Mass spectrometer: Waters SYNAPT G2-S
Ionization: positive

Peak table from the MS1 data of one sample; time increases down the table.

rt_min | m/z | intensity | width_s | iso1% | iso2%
11.04 | 373.189 | 4.0e2 | 9 | - | -
11.04 | 453.220 | 3.2e2 | 12 | - | -
11.04 | 230.245 | 2.4e2 | 31 | - | -
11.04 | 367.265 | 2.1e2 | 10 | - | -
11.04 | 241.064 | 1.7e2 | 10 | - | -
11.04 | 193.097 | 1.6e2 | 11 | - | -
11.07 | 126.953 | 3.1e2 | 38 | - | -
11.07 | 125.957 | 1.4e2 | 5 | - | -
11.08 | 325.200 | 4.0e2 | 4 | - | -
11.08 | 465.293 | 3.5e2 | 17 | - | -
11.08 | 581.268 | 3.1e2 | 9 | - | -
11.08 | 200.139 | 2.8e2 | 11 | - | -
11.08 | 645.207 | 2.6e2 | 6 | - | -
11.08 | 126.095 | 2.4e2 | 31 | - | -
11.08 | 92.959 | 1.9e2 | 12 | - | -
11.08 | 265.179 | 1.8e2 | 7 | - | -
11.08 | 629.227 | 1.6e2 | 5 | - | -
11.08 | 125.089 | 1.4e2 | 14 | - | -
11.10 | 279.192 | 2.7e2 | 20 | - | -
11.10 | 287.198 | 2.2e2 | 14 | - | -
11.10 | 140.990 | 1.8e2 | 23 | - | -
11.10 | 311.201 | 1.6e2 | 12 | - | -
11.10 | 181.154 | 2.5e2 | 13 | - | -
11.10 | 523.199 | 2.3e2 | 12 | - | -
11.10 | 152.056 | 1.8e2 | 20 | - | -
11.10 | 189.123 | 1.8e2 | 16 | - | -
11.11 | 365.292 | 4.4e2 | 9 | - | -
11.11 | 236.166 | 4.0e2 | 8 | - | -
11.11 | 133.095 | 3.2e2 | 19 | - | -
11.11 | 122.958 | 2.6e2 | 6 | - | -
11.11 | 170.091 | 2.3e2 | 16 | - | -
11.11 | 146.974 | 1.9e2 | 9 | - | -
11.11 | 173.127 | 1.8e2 | 11 | - | -
11.11 | 319.189 | 1.5e2 | 11 | - | -
11.13 | 171.095 | 2.9e2 | 17 | - | -
11.13 | 237.144 | 2.5e2 | 14 | - | -
11.13 | 157.077 | 2.4e2 | 13 | - | -
11.13 | 105.063 | 2.3e2 | 16 | - | -
11.13 | 223.110 | 1.7e2 | 11 | - | -
11.13 | 230.887 | 1.6e2 | 13 | - | -
11.13 | 516.257 | 1.6e2 | 21 | - | -
11.13 | 203.176 | 1.5e2 | 21 | - | -
11.13 | 265.251 | 1.4e2 | 16 | - | -
11.13 | 395.193 | 1.0e2 | 10 | - | -
11.13 | 325.195 | 9.3e1 | 12 | - | -
11.16 | 99.962 | 4.1e2 | 15 | - | -
11.16 | 257.152 | 4.1e2 | 10 | - | -
11.16 | 181.116 | 4.0e2 | 11 | - | -
11.16 | 114.084 | 2.4e2 | 13 | - | -
11.16 | 413.220 | 2.4e2 | 13 | - | -
11.16 | 271.166 | 2.3e2 | 21 | - | -
11.16 | 213.142 | 2.2e2 | 22 | - | -
11.16 | 125.980 | 1.7e2 | 12 | - | -
11.16 | 301.177 | 1.6e2 | 10 | - | -
11.16 | 331.212 | 1.6e2 | 22 | - | -
11.16 | 230.140 | 1.2e2 | 13 | - | -
11.21 | 98.977 | 3.8e2 | 11 | - | -
11.21 | 200.197 | 2.8e2 | 11 | - | -
11.21 | 197.114 | 2.4e2 | 10 | - | -
11.21 | 377.175 | 1.9e2 | 22 | - | -
11.21 | 158.091 | 1.9e2 | 32 | - | -
11.21 | 142.984 | 1.4e2 | 13 | - | -
11.23 | 295.227 | 3.3e2 | 11 | - | -
11.23 | 253.175 | 2.9e2 | 9 | - | -
11.23 | 218.150 | 2.9e2 | 31 | - | -
11.23 | 159.111 | 2.7e2 | 8 | - | -
11.23 | 275.162 | 2.3e2 | 8 | - | -
11.23 | 375.214 | 2.0e2 | 7 | - | -
11.23 | 597.244 | 1.8e2 | 15 | - | -
11.23 | 199.165 | 1.8e2 | 22 | - | -
11.23 | 381.185 | 1.6e2 | 15 | - | -
11.23 | 96.964 | 1.5e2 | 12 | - | -
11.26 | 395.215 | 3.0e2 | 10 | - | -
11.26 | 175.144 | 2.6e2 | 13 | - | -
11.26 | 193.155 | 2.6e2 | 29 | - | -
11.26 | 245.223 | 1.7e2 | 11 | - | -
11.26 | 785.309 | 1.6e2 | 9 | - | -
11.26 | 263.237 | 1.6e2 | 19 | - | -
11.26 | 277.178 | 1.1e2 | 13 | - | -
11.30 | 476.178 | 2.7e2 | 9 | - | -
11.30 | 121.022 | 2.6e2 | 8 | - | -
11.30 | 214.250 | 2.5e2 | 27 | - | -
11.30 | 129.062 | 1.6e2 | 13 | - | -
11.32 | 669.291 | 4.2e2 | 8 | - | -
11.32 | 251.090 | 3.5e2 | 11 | - | -
11.32 | 251.199 | 2.7e2 | 34 | - | -
11.32 | 259.166 | 2.2e2 | 23 | - | -
11.32 | 350.254 | 2.1e2 | 24 | - | -
11.32 | 457.286 | 1.5e2 | 9 | - | -
11.32 | 189.122 | 1.3e2 | 15 | - | -
11.34 | 123.085 | 2.6e2 | 15 | - | -
11.34 | 112.080 | 2.6e2 | 19 | - | -
11.34 | 653.317 | 1.9e2 | 8 | - | -
11.34 | 179.102 | 1.8e2 | 6 | - | -
11.34 | 91.021 | 1.2e2 | 13 | - | -
11.35 | 112.960 | 2.0e2 | 7 | - | -
11.35 | 277.215 | 1.8e2 | 12 | - | -
11.35 | 233.075 | 1.7e2 | 11 | - | -
11.35 | 125.101 | 1.7e2 | 18 | - | -
11.35 | 825.352 | 1.6e2 | 5 | - | -
11.35 | 167.981 | 1.5e2 | 18 | - | -
11.37 | 174.144 | 2.6e2 | 17 | - | -
11.37 | 219.134 | 2.3e2 | 21 | - | -
11.37 | 289.180 | 1.8e2 | 8 | - | -
11.37 | 630.459 | 1.6e2 | 5 | - | -
11.37 | 163.069 | 1.5e2 | 11 | - | -
11.41 | 211.165 | 3.8e2 | 13 | - | -
11.41 | 109.094 | 3.4e2 | 22 | - | -
11.41 | 140.985 | 2.8e2 | 18 | - | -
11.41 | 586.432 | 2.0e2 | 7 | - | -
11.41 | 194.135 | 1.7e2 | 16 | - | -
11.42 | 237.218 | 3.3e2 | 11 | - | -
11.42 | 428.380 | 2.5e2 | 8 | - | -
11.42 | 149.076 | 2.5e2 | 32 | - | -
11.42 | 163.092 | 2.3e2 | 9 | - | -
11.42 | 140.111 | 2.0e2 | 22 | - | -
11.42 | 145.094 | 1.4e2 | 19 | - | -
11.43 | 229.140 | 3.4e2 | 22 | - | -
11.43 | 100.503 | 3.3e2 | 11 | - | -
11.43 | 267.195 | 1.9e2 | 9 | - | -
11.43 | 841.336 | 1.9e2 | 10 | - | -
11.43 | 449.166 | 1.7e2 | 9 | - | -
11.43 | 115.972 | 1.6e2 | 4 | - | -
11.44 | 563.241 | 4.1e2 | 7 | - | -
11.44 | 182.186 | 3.3e2 | 17 | - | -
11.44 | 321.207 | 2.0e2 | 12 | - | -
11.44 | 134.064 | 1.7e2 | 9 | - | -
11.44 | 111.072 | 1.7e2 | 10 | - | -
11.44 | 435.245 | 1.3e2 | 5 | - | -
11.47 | 233.076 | 2.5e2 | 7 | - | -
11.47 | 305.210 | 2.2e2 | 16 | - | -
11.47 | 429.250 | 1.9e2 | 20 | - | -
11.47 | 375.218 | 1.9e2 | 8 | - | -
11.47 | 195.116 | 1.2e2 | 10 | - | -
11.49 | 465.249 | 4.1e2 | 8 | - | -
11.49 | 324.198 | 3.2e2 | 9 | - | -
11.49 | 658.498 | 2.4e2 | 10 | - | -
11.49 | 152.998 | 2.4e2 | 9 | - | -
11.49 | 107.055 | 1.7e2 | 7 | - | -
11.49 | 156.037 | 1.6e2 | 7 | - | -
11.50 | 495.258 | 4.4e2 | 5 | - | -
11.50 | 329.209 | 3.9e2 | 8 | - | -
11.50 | 427.286 | 3.5e2 | 24 | - | -
11.50 | 332.331 | 2.9e2 | 15 | - | -
11.50 | 223.166 | 2.7e2 | 27 | - | -
11.50 | 181.153 | 2.4e2 | 12 | - | -
11.50 | 284.237 | 1.9e2 | 26 | - | -
11.50 | 157.078 | 1.9e2 | 17 | - | -
11.50 | 509.255 | 1.6e2 | 7 | - | -
11.50 | 250.174 | 1.5e2 | 7 | - | -
11.50 | 253.104 | 1.4e2 | 7 | - | -
11.52 | 253.214 | 2.9e2 | 13 | - | -
11.52 | 295.187 | 2.6e2 | 6 | - | -
11.53 | 435.216 | 3.8e2 | 9 | - | -
11.53 | 236.164 | 3.7e2 | 7 | - | -
11.53 | 197.125 | 2.6e2 | 10 | - | -
11.53 | 199.144 | 2.3e2 | 13 | - | -
11.53 | 421.275 | 1.8e2 | 6 | - | -
11.53 | 125.958 | 1.7e2 | 9 | - | -
11.53 | 213.142 | 1.3e2 | 12 | - | -
11.55 | 507.233 | 4.2e2 | 13 | - | -
11.55 | 99.962 | 4.1e2 | 36 | - | -
11.55 | 309.183 | 4.1e2 | 12 | - | -
11.55 | 143.952 | 3.5e2 | 6 | - | -
11.55 | 338.342 | 3.1e2 | 9 | - | -
11.55 | 167.015 | 2.8e2 | 7 | - | -
11.55 | 81.063 | 2.8e2 | 12 | - | -
11.55 | 78.992 | 2.3e2 | 25 | - | -
11.55 | 395.171 | 2.0e2 | 12 | - | -
11.55 | 127.973 | 1.7e2 | 14 | - | -
11.55 | 125.979 | 1.4e2 | 9 | - | -
11.57 | 181.103 | 3.0e2 | 30 | - | -
11.57 | 767.375 | 2.4e2 | 13 | - | -
11.57 | 414.141 | 2.3e2 | 10 | - | -
11.57 | 295.201 | 2.0e2 | 15 | - | -
11.57 | 182.129 | 1.7e2 | 13 | - | -
11.57 | 205.192 | 1.5e2 | 10 | - | -
11.57 | 164.111 | 1.4e2 | 14 | - | -
11.57 | 261.128 | 1.3e2 | 10 | - | -
11.58 | 237.182 | 4.2e2 | 18 | - | -
11.58 | 542.452 | 3.3e2 | 11 | - | -
11.58 | 646.315 | 2.4e2 | 8 | - | -
11.58 | 329.213 | 2.2e2 | 10 | - | -
11.58 | 403.368 | 2.1e2 | 8 | - | -
11.58 | 121.095 | 1.8e2 | 11 | - | -
11.58 | 277.215 | 1.6e2 | 9 | - | -
11.58 | 137.089 | 1.5e2 | 13 | - | -
11.62 | 783.355 | 3.5e2 | 14 | 72 | -
11.62 | 265.251 | 1.5e2 | 17 | - | -
11.64 | 195.170 | 3.8e2 | 12 | - | -
11.64 | 139.105 | 3.4e2 | 14 | - | -
11.64 | 449.270 | 2.9e2 | 20 | - | -
11.64 | 824.357 | 2.7e2 | 13 | - | -
11.64 | 359.172 | 2.6e2 | 11 | - | -
11.64 | 400.363 | 2.3e2 | 5 | - | -
11.64 | 175.091 | 2.1e2 | 20 | - | -
11.64 | 314.342 | 1.9e2 | 11 | - | -
11.64 | 215.139 | 1.7e2 | 14 | - | -
11.64 | 245.148 | 1.7e2 | 12 | - | -
11.66 | 339.162 | 4.0e2 | 23 | - | -
